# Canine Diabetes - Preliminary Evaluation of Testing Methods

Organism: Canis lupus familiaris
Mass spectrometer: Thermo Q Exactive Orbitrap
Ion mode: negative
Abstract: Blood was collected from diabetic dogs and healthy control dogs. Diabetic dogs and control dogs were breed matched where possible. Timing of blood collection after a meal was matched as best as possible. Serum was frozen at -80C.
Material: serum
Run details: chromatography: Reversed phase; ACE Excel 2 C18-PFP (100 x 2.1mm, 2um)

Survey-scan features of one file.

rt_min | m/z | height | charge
1.78 | 150.0170 | 1.2e5 | -
1.78 | 206.0490 | 1.2e5 | -
1.78 | 172.0251 | 1.1e5 | -
1.78 | 384.9586 | 8.5e4 | -
1.79 | 166.0134 | 4.1e5 | -
1.79 | 286.9700 | 2.7e5 | 1
1.79 | 318.0452 | 1.4e5 | 1
1.79 | 345.9725 | 1.1e5 | -
1.79 | 335.0492 | 5.4e5 | 1
1.79 | 257.9931 | 2.5e5 | 1
1.79 | 168.0178 | 1.6e5 | -
1.79 | 309.9545 | 9.0e4 | -
1.79 | 296.9786 | 7.1e4 | -
1.79 | 278.9981 | 4.3e5 | 1
1.79 | 126.0198 | 1.5e5 | -
1.79 | 235.0083 | 1.4e5 | -
1.79 | 296.0633 | 1.1e5 | -
1.79 | 303.0216 | 7.3e4 | -
1.80 | 236.9320 | 8.1e4 | -
1.80 | 331.1256 | 1.0e5 | -
1.81 | 278.9799 | 1.2e5 | -
1.81 | 288.8767 | 1.3e5 | -
1.81 | 176.0562 | 8.7e4 | -
1.81 | 165.0053 | 6.9e4 | -
1.81 | 292.0785 | 5.3e5 | 1
1.81 | 238.0598 | 9.0e4 | -
1.81 | 248.0885 | 7.4e4 | -
1.82 | 300.0504 | 2.2e5 | 1
1.82 | 221.9630 | 1.1e5 | -
1.82 | 72.9925 | 3.3e5 | -
1.82 | 198.0383 | 7.4e4 | -
1.83 | 298.9167 | 3.6e5 | -
1.84 | 100.9878 | 1.6e5 | -
1.87 | 89.0767 | 6.8e4 | -
1.87 | 288.9870 | 7.8e4 | -
1.88 | 310.9687 | 7.6e4 | 1
1.88 | 111.0087 | 1.2e5 | -
1.89 | 197.0397 | 4.4e5 | -
1.89 | 166.0508 | 8.4e4 | -
1.89 | 302.9968 | 1.2e5 | -
1.93 | 151.0070 | 3.7e5 | 1
1.95 | 88.9654 | 2.2e5 | -
1.95 | 137.0356 | 1.9e5 | 1
1.95 | 116.0352 | 1.6e5 | -
1.95 | 183.0410 | 1.5e5 | -
1.96 | 139.0513 | 9.0e4 | -
1.97 | 173.0454 | 9.9e4 | 1
1.98 | 181.0366 | 1.5e5 | 1
1.98 | 147.0298 | 1.0e5 | -
1.98 | 221.0543 | 8.5e4 | -
1.99 | 88.9657 | 2.3e5 | -
1.99 | 98.0244 | 1.7e5 | -
1.99 | 255.8220 | 1.3e5 | -
2.02 | 161.0091 | 5.5e5 | 1
2.02 | 115.0036 | 1.6e5 | -
2.03 | 197.8079 | 2.0e5 | -
2.03 | 195.8109 | 1.6e5 | -
2.03 | 257.8190 | 1.2e5 | -
2.03 | 199.8049 | 1.0e5 | -
2.04 | 129.0194 | 7.9e4 | -
2.07 | 250.9842 | 9.6e4 | -
2.09 | 215.0174 | 9.5e4 | -
2.09 | 141.0028 | 1.8e5 | -
2.10 | 171.0274 | 4.6e5 | 1
2.10 | 140.0106 | 1.5e5 | -
2.10 | 232.9977 | 2.0e5 | -
2.10 | 147.0298 | 1.5e5 | -
2.10 | 88.8990 | 1.1e5 | -
2.11 | 89.0752 | 1.3e5 | -
2.11 | 414.0764 | 1.0e5 | -
2.11 | 360.1410 | 9.4e4 | 1
2.12 | 354.0604 | 4.5e5 | 1
2.12 | 375.0676 | 2.6e5 | 1
2.12 | 374.0837 | 1.6e5 | 1
2.12 | 191.0200 | 8.3e4 | -
2.12 | 400.0662 | 7.3e4 | -
2.12 | 396.1079 | 2.6e5 | 1
2.12 | 330.0941 | 2.2e5 | 1
2.12 | 284.0886 | 1.1e5 | -
2.13 | 392.0945 | 3.7e5 | 1
2.13 | 285.0727 | 2.2e5 | -
2.13 | 370.0865 | 1.9e5 | 1
2.13 | 100.9879 | 1.8e5 | -
2.13 | 559.2001 | 1.2e5 | 1
2.13 | 300.0834 | 7.6e4 | 1
2.13 | 89.0106 | 2.0e5 | -
2.14 | 183.9999 | 1.3e5 | -
2.17 | 272.0886 | 5.2e5 | 1
2.17 | 226.0832 | 1.5e5 | -
2.17 | 362.0838 | 7.1e4 | -
2.18 | 188.0563 | 1.9e5 | -
2.18 | 262.0596 | 1.4e5 | 1
2.18 | 158.0822 | 8.0e4 | -
2.19 | 134.8654 | 7.4e4 | -
2.20 | 72.9925 | 3.6e5 | -
2.20 | 133.0506 | 1.4e5 | -
2.20 | 198.0383 | 8.8e4 | -
2.20 | 222.0440 | 5.3e5 | -
2.20 | 312.0393 | 2.2e5 | 1
2.20 | 131.0542 | 1.2e5 | 1
